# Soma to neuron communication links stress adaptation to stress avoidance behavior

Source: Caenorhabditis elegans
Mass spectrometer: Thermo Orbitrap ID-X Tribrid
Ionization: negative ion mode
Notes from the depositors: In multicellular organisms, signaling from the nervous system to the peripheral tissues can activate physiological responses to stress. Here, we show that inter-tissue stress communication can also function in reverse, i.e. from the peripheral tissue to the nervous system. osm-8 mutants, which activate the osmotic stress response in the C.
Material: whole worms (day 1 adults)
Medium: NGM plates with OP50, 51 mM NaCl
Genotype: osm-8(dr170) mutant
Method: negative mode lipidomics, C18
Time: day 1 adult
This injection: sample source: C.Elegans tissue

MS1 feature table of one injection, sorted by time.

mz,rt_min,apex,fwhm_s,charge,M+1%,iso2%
527.446,25.81,4.1e4,152,-,-,-
283.953,25.83,4.2e4,148,-,-,-
390.000,25.84,1.8e5,166,-,-,-
280.978,25.86,8.6e4,169,-,-,-
447.959,25.86,4.9e4,63,-,-,-
365.956,25.93,7.1e4,120,-,-,-
342.994,25.93,3.7e4,144,-,-,-
474.978,25.94,5.1e4,84,-,-,-
529.962,25.94,3.5e4,37,-,-,-
307.997,26.02,1.2e5,150,-,-,-
364.978,26.08,4.0e4,28,-,-,-
283.274,26.08,3.9e4,27,-,-,-
283.256,26.14,5.0e4,13,-,-,-
362.981,26.16,1.0e5,169,-,-,-
534.019,26.16,4.6e4,74,-,-,-
447.270,26.20,1.1e5,198,-,-,-
258.023,26.29,5.0e4,9,-,-,-
472.003,26.33,1.7e5,89,-,-,-
449.041,26.33,1.4e5,179,-,-,-
554.006,26.33,1.3e5,10,-,-,-
369.997,26.33,1.1e5,230,-,-,-
531.044,26.33,1.0e5,49,-,-,-
613.047,26.33,9.0e4,6,-,-,-
350.160,26.33,7.9e4,17,1,27,-
444.984,26.33,7.9e4,75,-,-,-
526.987,26.33,6.0e4,8,-,-,-
294.987,26.33,5.9e4,83,-,-,-
695.050,26.33,4.6e4,4,-,-,-
349.186,26.33,3.7e4,10,-,-,-
291.007,26.34,2.1e5,6,-,-,-
373.010,26.34,2.0e5,6,-,-,-
481.982,26.34,1.9e5,6,-,-,-
317.976,26.34,1.8e5,8,-,-,-
537.016,26.34,1.7e5,6,-,-,-
455.013,26.34,1.6e5,6,-,-,-
480.985,26.34,1.5e5,6,-,-,-
399.979,26.34,1.3e5,6,-,-,-
567.006,26.34,1.2e5,6,-,-,-
299.006,26.34,1.2e5,7,-,-,-
431.228,26.34,1.2e5,11,1,26,-
619.019,26.34,1.0e5,6,-,-,-
701.022,26.34,9.9e4,5,-,-,-
403.021,26.34,9.5e4,7,-,-,-
403.000,26.34,9.0e4,6,-,-,-
381.009,26.34,8.5e4,7,-,-,-
636.010,26.34,7.9e4,6,-,-,-
485.024,26.34,7.7e4,7,-,-,-
649.009,26.34,7.1e4,5,-,-,-
491.249,26.34,7.0e4,7,-,-,-
433.244,26.34,6.8e4,10,-,-,-
463.012,26.34,6.6e4,6,-,-,-
718.013,26.34,5.8e4,6,-,-,-
322.972,26.34,5.8e4,3,-,-,-
519.281,26.34,5.5e4,8,-,-,-
255.048,26.34,5.4e4,10,-,-,-
297.095,26.34,5.0e4,8,-,-,-
482.979,26.34,5.0e4,7,-,-,-
563.985,26.34,5.0e4,6,-,-,-
355.995,26.34,4.9e4,6,-,-,-
283.028,26.34,4.9e4,5,-,-,-
503.286,26.34,4.7e4,7,-,-,-
498.019,26.34,4.7e4,5,-,-,-
487.254,26.34,4.6e4,7,-,-,-
341.122,26.34,4.6e4,7,-,-,-
649.029,26.34,4.6e4,6,-,-,-
401.005,26.34,4.6e4,8,-,-,-
459.260,26.34,4.5e4,11,-,-,-
517.265,26.34,4.3e4,11,-,-,-
800.015,26.34,4.2e4,5,-,-,-
443.228,26.34,4.2e4,11,-,-,-
533.260,26.34,4.0e4,9,-,-,-
461.275,26.34,3.9e4,10,-,-,-
447.259,26.34,3.9e4,9,-,-,-
334.013,26.34,3.7e4,7,-,-,-
463.254,26.34,3.7e4,8,-,-,-
505.229,26.34,3.7e4,11,-,-,-
579.302,26.34,3.5e4,10,-,-,-
839.028,26.37,1.9e5,6,-,-,-
398.981,26.37,1.6e5,6,-,-,-
316.979,26.37,1.5e5,6,-,-,-
391.197,26.37,1.3e5,9,1,24,-
407.192,26.37,1.3e5,8,1,25,-
485.003,26.37,1.1e5,6,-,-,-
379.197,26.37,1.0e5,7,-,-,-
465.234,26.37,9.6e4,6,-,-,-
419.192,26.37,9.5e4,9,-,-,-
461.239,26.37,9.5e4,10,1,24,-
477.234,26.37,9.4e4,10,-,-,-
321.018,26.37,9.3e4,7,-,-,-
435.223,26.37,8.6e4,9,-,-,-
562.988,26.37,8.3e4,6,-,-,-
419.228,26.37,8.2e4,11,-,-,-
453.234,26.37,7.4e4,7,-,-,-
489.270,26.37,7.2e4,9,-,-,-
400.977,26.37,7.2e4,6,-,-,-
690.995,26.37,6.6e4,6,-,-,-
505.265,26.37,6.6e4,7,-,-,-
449.239,26.37,6.6e4,9,-,-,-
475.254,26.37,6.6e4,11,-,-,-
481.229,26.37,6.4e4,8,-,-,-
395.192,26.37,6.3e4,8,-,-,-
421.207,26.37,6.3e4,9,-,-,-
567.027,26.37,6.1e4,7,-,-,-
319.002,26.37,6.0e4,8,-,-,-
521.260,26.37,6.0e4,7,-,-,-
318.974,26.37,5.8e4,8,-,-,-
449.202,26.37,5.7e4,9,-,-,-
608.992,26.37,5.7e4,8,-,-,-
523.276,26.37,5.5e4,10,-,-,-
539.270,26.37,5.5e4,6,-,-,-
320.997,26.37,5.1e4,6,-,-,-
503.249,26.37,5.1e4,9,-,-,-
511.275,26.37,5.1e4,4,-,-,-
393.213,26.37,5.1e4,9,-,-,-
535.276,26.37,4.8e4,7,-,-,-
493.265,26.37,4.8e4,10,-,-,-
533.296,26.37,4.7e4,9,-,-,-
509.260,26.37,4.7e4,8,-,-,-
549.291,26.37,4.6e4,7,-,-,-
519.244,26.37,4.5e4,8,-,-,-
469.229,26.37,4.4e4,9,-,-,-
493.229,26.37,4.4e4,10,-,-,-
507.281,26.37,4.4e4,8,-,-,-
437.239,26.37,4.3e4,8,-,-,-
517.301,26.37,4.3e4,10,-,-,-
377.218,26.37,4.2e4,11,-,-,-
579.004,26.37,4.1e4,6,-,-,-
527.270,26.37,4.1e4,7,-,-,-
547.276,26.37,4.1e4,9,-,-,-
429.249,26.37,4.0e4,11,-,-,-
531.317,26.37,3.8e4,9,-,-,-
479.249,26.37,3.6e4,8,-,-,-
471.260,26.37,3.5e4,10,-,-,-
483.008,26.37,3.5e4,7,-,-,-
501.270,26.37,3.5e4,11,-,-,-
376.169,26.37,3.5e4,9,-,-,-
511.017,26.40,1.7e5,7,-,-,-
841.002,26.40,1.2e5,4,-,-,-
509.021,26.42,8.1e4,7,-,-,-
610.960,26.42,7.3e4,6,-,-,-
574.993,26.42,4.5e4,8,-,-,-
692.963,26.42,4.0e4,5,-,-,-
656.996,26.42,3.8e4,7,-,-,-
446.954,26.44,1.4e5,9,1,12,-
528.957,26.44,9.7e4,7,-,-,-
427.018,26.44,9.5e4,10,-,-,-
345.015,26.44,9.5e4,9,-,-,-
492.990,26.44,5.1e4,9,-,-,-
305.059,26.44,4.3e4,9,-,-,-
364.951,26.46,2.2e5,8,-,-,-
424.879,26.46,6.2e4,6,-,-,-
486.947,26.46,4.1e4,5,-,-,-
342.876,26.47,6.6e4,6,-,-,-
410.987,26.47,5.0e4,9,-,-,-
358.946,26.47,4.5e4,9,-,-,-
506.882,26.48,4.2e4,5,-,-,-
260.873,26.48,9.7e4,6,-,-,-
276.874,26.48,8.3e4,3,-,-,-
404.943,26.48,3.7e4,4,-,-,-
263.012,26.48,3.6e4,14,-,-,-
285.923,26.48,3.5e4,6,-,-,-
274.879,26.49,3.8e4,5,-,-,-
250.867,26.49,3.5e4,7,-,-,-
272.883,26.49,6.6e4,5,-,-,-
254.865,26.51,4.2e4,9,-,-,-
253.866,26.51,3.5e4,14,-,-,-
256.865,26.52,6.0e4,9,-,-,-
440.949,26.52,3.6e4,9,-,-,-
283.028,26.55,1.0e5,27,-,-,-
447.034,26.55,4.6e4,10,-,-,-
365.031,26.56,4.6e4,16,-,-,-
522.255,28.18,3.5e4,108,-,-,-
596.292,28.46,3.4e4,134,-,-,-
408.195,29.46,3.5e4,21,-,-,-
536.234,29.90,3.7e4,166,-,-,-
